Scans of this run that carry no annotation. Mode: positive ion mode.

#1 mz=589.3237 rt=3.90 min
133.086;50%
137.062;37%
177.111;33%
180.099;31%
292.095;32%
303.180;30%
437.237;37%
464.143;31%
465.159;35%
519.128;44%
586.064;39%
586.310;100%
586.808;65%
587.317;74%

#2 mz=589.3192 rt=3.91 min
89.057;5%
113.059;6%
133.087;5%
148.068;6%
155.070;7%
180.106;5%
263.138;5%
288.838;5%
329.154;4%
420.157;6%
459.249;4%
464.173;5%
465.195;5%
467.239;4%
558.012;10%
586.053;4%
586.305;17%
586.802;8%
587.325;5%
589.311;100%

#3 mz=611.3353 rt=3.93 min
87.045;47%
89.063;38%
177.109;38%
303.081;61%
303.166;36%
307.127;29%
349.179;30%
434.134;29%
535.247;32%
594.234;50%
608.315;65%
608.816;91%
609.264;33%
609.318;100%

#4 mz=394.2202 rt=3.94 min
108.081;5%
120.079;5%
124.075;14%
180.101;100%
181.105;16%
195.101;5%
214.084;5%
271.118;8%
272.125;5%
273.128;5%

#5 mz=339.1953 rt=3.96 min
81.057;3%
83.085;7%
108.080;3%
109.062;3%
109.101;3%
114.951;3%
122.060;9%
124.074;8%
126.090;6%
136.076;100%
137.078;16%
164.071;99%
165.074;8%
182.084;4%
277.094;3%

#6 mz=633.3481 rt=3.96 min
95.044;40%
133.086;89%
155.071;40%
489.963;53%
580.913;42%
598.194;47%
622.351;71%
630.326;100%
630.821;44%
631.319;47%

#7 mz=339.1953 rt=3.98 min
83.086;5%
97.063;6%
109.069;5%
122.059;5%
124.071;6%
130.070;4%
136.076;85%
137.082;6%
164.072;100%
165.071;11%
177.022;7%
182.082;14%

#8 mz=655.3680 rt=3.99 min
87.049;31%
89.060;37%
133.087;38%
177.111;31%
180.100;57%
201.110;34%
243.132;48%
287.146;36%
327.202;39%
437.239;52%
652.332;53%
652.860;31%
653.330;100%

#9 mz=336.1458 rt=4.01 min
101.106;4%
123.080;3%
126.090;2%
134.098;2%
136.075;32%
153.069;3%
164.070;33%
165.072;5%
166.075;2%
178.071;3%
179.074;5%
180.081;19%
181.083;3%
182.079;3%
190.065;7%
191.071;5%
192.078;7%
193.075;2%
205.077;5%
206.083;14%
207.091;100%
208.097;13%

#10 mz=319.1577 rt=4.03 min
77.042;1%
81.071;1%
95.050;5%
103.054;1%
105.070;1%
107.049;19%
108.051;1%
108.082;2%
116.056;1%
121.065;2%
123.044;100%
124.046;10%
129.070;1%
131.048;2%
133.064;3%
137.062;3%
145.064;7%
145.101;2%
147.081;2%
149.059;3%
157.068;1%
158.073;4%
161.058;1%
161.098;4%
163.078;3%
173.095;9%
174.101;1%
175.074;3%
196.097;1%

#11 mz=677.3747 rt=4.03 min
87.046;5%
89.063;4%
133.086;9%
175.099;6%
221.140;4%
239.152;4%
243.128;5%
250.140;5%
341.138;4%
349.176;4%
361.171;7%
362.191;4%
387.108;4%
393.215;4%
481.266;7%
525.292;3%
569.309;5%
674.360;15%
674.856;7%
675.268;4%
675.355;9%
677.366;100%

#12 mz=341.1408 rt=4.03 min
83.084;6%
108.078;7%
111.079;6%
123.043;6%
136.077;93%
137.078;7%
164.070;100%
165.077;7%
166.075;14%
182.080;16%

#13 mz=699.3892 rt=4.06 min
89.060;91%
133.086;100%
177.112;47%
305.152;31%
361.175;26%
525.281;30%
643.995;37%
686.298;26%
696.375;69%
696.898;26%
697.294;47%
697.382;97%

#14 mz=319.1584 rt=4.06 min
95.048;11%
107.049;18%
117.071;5%
121.064;3%
123.044;100%
124.047;8%
124.074;3%
136.077;3%
137.065;7%
145.064;7%
148.053;3%
155.063;4%
158.074;3%
161.063;3%
173.095;11%

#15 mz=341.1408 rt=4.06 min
79.058;5%
105.070;5%
108.080;14%
122.063;8%
136.075;62%
137.080;8%
164.070;100%
165.072;11%
182.080;8%
235.088;6%

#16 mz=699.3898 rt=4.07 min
89.059;74%
111.043;26%
133.086;100%
134.090;24%
155.071;22%
177.110;69%
222.138;24%
239.091;21%
239.147;27%
287.152;21%
305.157;28%
331.174;27%
336.136;19%
375.199;26%
463.249;20%
474.199;24%
525.294;24%
621.877;28%
644.013;56%
696.360;62%
696.878;35%
697.293;23%
697.397;45%
697.789;21%

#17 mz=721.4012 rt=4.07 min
89.059;10%
133.088;19%
177.113;8%
350.179;6%
393.209;5%
677.281;6%
718.369;12%
718.873;7%
721.390;100%

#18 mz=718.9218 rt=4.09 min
89.061;41%
113.059;15%
133.085;100%
155.068;44%
177.111;28%
199.099;20%
221.134;21%
261.138;15%
283.172;25%
303.169;17%
305.158;25%
327.202;22%
351.213;16%
375.116;22%
393.207;25%
716.261;24%
717.308;17%

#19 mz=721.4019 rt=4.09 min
86.098;4%
87.044;5%
89.061;6%
133.086;13%
153.078;4%
177.110;6%
206.114;4%
232.132;4%
235.111;4%
251.124;4%
263.136;4%
283.176;6%
316.189;4%
525.295;4%
644.005;6%
706.242;4%
718.317;5%
718.375;15%
718.871;10%
719.376;4%
721.394;100%

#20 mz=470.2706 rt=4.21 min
83.086;4%
97.095;3%
108.080;3%
110.072;6%
124.074;4%
126.091;7%
130.085;3%
137.058;3%
140.067;3%
148.074;2%
156.078;5%
160.079;3%
166.084;13%
178.088;10%
180.103;11%
181.107;4%
182.091;4%
190.060;3%
213.143;3%
270.122;3%
271.143;4%
272.152;6%
285.160;14%
288.111;4%
327.175;2%
343.167;5%
344.173;20%
345.128;2%
345.180;100%
346.186;21%
347.179;3%
470.269;30%

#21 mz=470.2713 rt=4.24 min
109.103;4%
110.070;13%
124.076;5%
126.092;10%
152.070;4%
156.076;15%
166.088;13%
180.100;6%
212.132;4%
240.133;4%
271.134;4%
285.159;11%
286.165;3%
323.143;3%
343.169;6%
344.171;13%
345.179;100%
346.185;14%
347.190;6%
422.302;5%
429.056;3%
435.107;4%
447.103;3%
468.302;8%

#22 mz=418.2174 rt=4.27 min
120.081;7%
180.085;6%
207.090;10%
235.123;11%
249.142;9%
294.137;100%
295.137;20%
377.125;5%

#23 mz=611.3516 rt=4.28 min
87.042;3%
133.084;5%
180.103;13%
194.081;4%
259.183;3%
297.086;4%
301.157;16%
329.152;7%
331.163;5%
343.167;12%
344.174;49%
345.182;8%
349.181;4%
359.166;4%
360.105;4%
453.730;3%
466.238;8%
467.234;4%
468.250;100%
469.252;39%
471.244;4%
486.262;4%
551.314;4%
591.309;6%
593.334;72%
594.338;23%
595.339;4%
599.233;3%

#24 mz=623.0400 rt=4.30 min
289.943;6%
331.954;8%
333.952;4%
351.959;8%
353.954;4%
393.969;17%
413.976;8%
415.972;13%
455.986;14%
457.982;6%
466.233;19%
467.239;12%
468.247;5%
475.995;19%
477.989;34%
478.987;4%
540.006;97%
541.006;8%
558.018;33%
559.021;5%
623.031;100%

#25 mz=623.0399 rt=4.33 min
331.953;5%
393.972;8%
413.975;6%
415.974;6%
455.989;11%
466.232;18%
467.241;12%
468.251;5%
475.996;10%
477.988;20%
540.005;74%
541.012;9%
558.015;19%
591.315;7%
623.032;100%

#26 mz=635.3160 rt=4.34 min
133.086;3%
177.095;2%
180.103;2%
333.069;10%
341.104;2%
343.127;19%
344.134;2%
345.133;3%
351.081;2%
359.117;2%
407.218;2%
411.779;2%
436.179;3%
450.190;4%
508.214;6%
509.220;3%
510.224;100%
511.224;29%
512.235;5%
622.029;2%
633.301;2%

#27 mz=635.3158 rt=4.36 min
126.091;5%
180.107;4%
235.131;3%
333.067;6%
334.067;3%
343.127;14%
344.125;3%
450.199;3%
454.152;3%
492.227;3%
500.755;3%
510.223;100%
511.228;21%
512.222;6%
548.248;3%

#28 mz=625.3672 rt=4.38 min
180.102;1%
301.157;3%
331.952;1%
343.165;4%
344.173;11%
345.175;2%
373.178;1%
393.971;2%
413.977;2%
415.972;2%
455.987;2%
466.234;5%
467.237;3%
468.249;29%
469.254;13%
470.256;2%
475.993;2%
477.989;3%
499.266;1%
540.006;11%
541.008;3%
558.015;3%
591.319;2%
593.333;20%
594.336;7%
595.338;2%
622.029;100%
623.032;27%

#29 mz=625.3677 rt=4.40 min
180.101;2%
289.155;1%
301.155;3%
329.151;1%
331.953;1%
343.164;5%
344.173;11%
345.178;2%
351.959;1%
373.177;1%
393.971;2%
413.978;1%
415.974;2%
455.984;2%
466.236;4%
467.240;2%
468.250;35%
469.252;13%
470.255;2%
475.993;3%
477.991;3%
478.995;1%
499.267;1%
540.006;12%
541.008;2%
558.017;3%
591.311;1%
593.333;33%
594.336;12%
595.340;2%
622.029;100%
623.032;24%

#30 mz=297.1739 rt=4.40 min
83.085;24%
96.080;21%
110.059;37%
121.097;10%
124.076;56%
125.082;26%
126.090;78%
136.072;13%
152.070;15%
164.070;39%
165.074;13%
166.089;14%
175.041;10%
180.105;27%
185.134;10%
211.120;18%
212.132;14%
213.131;10%
225.145;27%
227.150;10%
239.154;10%
269.127;14%
270.135;22%
271.145;21%
283.150;26%
284.154;32%
285.159;100%
286.161;25%
295.151;29%

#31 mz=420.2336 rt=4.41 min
83.086;4%
109.101;3%
121.063;4%
126.088;7%
130.063;4%
136.077;5%
180.079;3%
180.104;3%
204.199;4%
207.092;14%
235.122;9%
236.130;6%
294.139;3%
295.143;100%
296.148;19%
417.364;3%

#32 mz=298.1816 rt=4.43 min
83.087;55%
84.088;6%
96.080;8%
108.080;10%
109.063;6%
122.096;14%
124.076;37%
125.085;6%
126.091;100%
127.097;8%
136.078;8%
150.094;9%
152.071;13%
153.074;6%
160.074;7%
164.071;10%
166.086;59%
167.091;11%
178.086;23%
180.101;40%
194.087;8%
211.123;19%
212.133;18%
213.136;15%
225.142;9%
226.141;11%
239.151;6%
252.119;8%
268.149;6%
269.125;10%
270.135;10%
271.143;16%
272.153;17%
273.160;5%
285.158;74%
286.161;30%

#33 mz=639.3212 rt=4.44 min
133.090;6%
155.068;8%
166.086;6%
202.087;6%
212.068;7%
323.151;6%
344.176;11%
345.173;26%
346.158;6%
346.179;7%
347.158;6%
388.134;11%
389.091;8%
389.148;57%
390.146;14%
415.185;6%
468.219;7%
470.261;25%
471.261;11%
493.267;6%
494.220;8%
509.204;7%
512.215;10%
513.239;7%
514.229;100%
515.230;23%
516.230;13%
518.252;8%
530.196;12%
595.348;25%
596.354;6%
617.314;10%
618.329;11%
637.262;9%
637.311;10%
639.313;28%

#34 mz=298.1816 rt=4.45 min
83.085;99%
108.082;19%
122.094;10%
124.074;21%
125.083;9%
126.091;92%
134.100;9%
152.070;36%
160.076;8%
164.070;11%
166.087;68%
178.086;18%
180.101;34%
211.125;11%
212.129;17%
213.139;15%
214.141;11%
225.138;11%
239.149;8%
254.148;7%
271.144;25%
272.148;12%
283.157;9%
285.160;100%
286.174;12%

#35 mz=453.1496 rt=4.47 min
153.070;6%
163.055;2%
178.077;10%
179.079;3%
180.081;26%
181.083;5%
183.035;3%
190.065;18%
191.070;9%
192.068;5%
193.071;2%
201.040;2%
205.075;3%
206.084;16%
207.091;100%
208.094;15%
219.054;3%
235.099;15%
236.098;2%

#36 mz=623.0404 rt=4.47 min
301.155;5%
331.953;4%
343.166;6%
344.174;12%
393.973;9%
413.978;8%
415.972;9%
455.990;11%
457.986;5%
466.234;5%
467.240;5%
468.249;39%
469.255;10%
475.996;13%
477.989;27%
540.006;77%
541.007;8%
558.017;22%
593.334;42%
594.339;12%
623.032;100%

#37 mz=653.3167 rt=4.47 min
180.103;12%
190.085;6%
202.084;10%
268.025;4%
281.166;9%
313.153;6%
315.171;6%
327.170;11%
339.033;4%
367.167;6%
429.158;4%
448.261;4%
470.265;5%
483.218;4%
492.248;45%
493.247;25%
498.260;7%
508.213;5%
595.346;6%
616.344;5%
617.330;100%
618.333;28%
619.340;5%
633.307;6%
651.339;5%

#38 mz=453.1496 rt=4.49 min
110.072;1%
140.050;1%
152.063;1%
153.069;8%
154.074;1%
163.055;2%
166.061;1%
166.083;2%
167.072;2%
178.077;10%
179.083;5%
180.081;31%
181.083;5%
182.085;1%
183.031;1%
190.065;28%
191.069;7%
192.070;7%
193.081;1%
201.041;2%
203.038;1%
205.076;3%
206.085;15%
207.092;100%
208.095;16%
219.052;3%
235.098;15%
236.103;2%
432.334;2%

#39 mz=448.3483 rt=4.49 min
99.044;2%
100.074;4%
124.121;2%
128.070;21%
129.074;6%
140.108;4%
145.101;2%
150.088;2%
153.065;2%
159.117;2%
161.132;4%
162.087;2%
167.066;3%
178.074;2%
179.062;2%
180.079;9%
182.118;2%
190.064;3%
206.087;3%
207.091;40%
235.096;6%
255.208;2%
273.220;3%
342.149;2%
404.288;3%
412.323;3%
430.332;100%
430.412;2%
431.335;28%
431.690;2%
432.341;10%
433.341;2%

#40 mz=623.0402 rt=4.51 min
289.941;3%
301.156;5%
329.956;3%
331.953;6%
344.170;11%
345.180;4%
351.958;4%
393.970;11%
413.982;8%
415.974;10%
455.988;14%
457.980;4%
466.230;5%
468.251;32%
469.256;10%
475.991;15%
477.990;30%
540.006;74%
541.010;10%
558.016;26%
593.332;25%
594.334;5%
623.032;100%

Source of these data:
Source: Homo sapiens
MS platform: maXis
Study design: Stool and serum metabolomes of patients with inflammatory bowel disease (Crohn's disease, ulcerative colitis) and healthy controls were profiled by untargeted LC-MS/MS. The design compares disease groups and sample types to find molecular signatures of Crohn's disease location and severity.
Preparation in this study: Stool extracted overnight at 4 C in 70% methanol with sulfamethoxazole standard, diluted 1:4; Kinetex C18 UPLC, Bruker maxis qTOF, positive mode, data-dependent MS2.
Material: feces
Clinical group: Crohn's disease
Project: IBD 200 Human Fecal and Serum Samples 020520
Keywords: human, fecal, IBD
Repository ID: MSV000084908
